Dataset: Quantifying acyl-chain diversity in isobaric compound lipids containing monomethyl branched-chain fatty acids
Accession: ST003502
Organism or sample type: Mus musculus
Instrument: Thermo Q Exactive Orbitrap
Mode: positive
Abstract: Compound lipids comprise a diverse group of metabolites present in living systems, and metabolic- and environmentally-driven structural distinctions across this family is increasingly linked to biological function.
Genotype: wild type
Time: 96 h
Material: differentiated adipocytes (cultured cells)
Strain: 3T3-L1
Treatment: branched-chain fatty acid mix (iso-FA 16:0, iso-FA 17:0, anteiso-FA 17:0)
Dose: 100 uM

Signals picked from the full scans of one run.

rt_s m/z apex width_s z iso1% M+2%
1195 1448.0452 1.2e6 4 1 82 54
1195 1454.0579 1.2e6 4 1 63 39
1195 820.7384 1.1e6 10 - - -
1195 484.2816 9.1e5 6 - - -
1195 364.2602 8.8e5 5 - - -
1195 533.4923 7.5e5 4 - - -
1195 1504.0736 6.3e5 4 1 71 54
1195 361.2729 6.3e5 5 1 26 -
1195 696.4953 6.3e5 6 1 35 -
1195 266.2835 5.8e5 7 - - -
1195 806.6039 5.5e5 12 - - -
1196 719.6060 1.9e6 7 - - -
1196 1474.0616 1.2e6 5 1 96 65
1196 1424.0472 7.0e5 6 1 77 -
1196 1478.0554 6.5e5 4 1 121 93
1196 1398.0338 6.4e5 3 1 89 -
1196 825.6486 6.2e5 6 1 51 -
1196 434.2660 4.2e5 5 - - -
1197 772.5259 1.3e6 8 1 74 -
1197 1458.0866 1.2e6 6 1 117 68
1197 707.5775 1.1e6 7 - - -
1198 1484.1050 2.2e6 9 1 94 52
1198 1468.1316 1.6e6 6 1 80 38
1198 734.5007 1.2e6 6 1 45 -
1198 734.5142 1.1e6 5 - - -
1198 1500.0782 5.6e5 6 1 78 -
1199 753.5532 1.1e6 6 - - -
1199 732.5874 1.1e6 5 1 47 -
1199 521.4558 7.9e5 9 1 32 -
1199 1434.0888 7.4e5 6 1 67 -
1199 609.5241 5.2e5 10 - - -
1199 818.6054 4.8e5 7 - - -
1199 851.6614 3.5e5 5 1 54 -
1200 1510.1180 2.3e6 6 1 88 47
1200 1507.0866 3.4e5 5 - - -
1201 556.4928 1.3e6 7 1 46 -
1201 632.5236 6.9e5 7 1 40 -
1201 1461.1045 5.3e5 9 - - -
1201 890.6558 3.7e5 5 - - -
1201 1536.1326 6.1e5 7 1 151 -
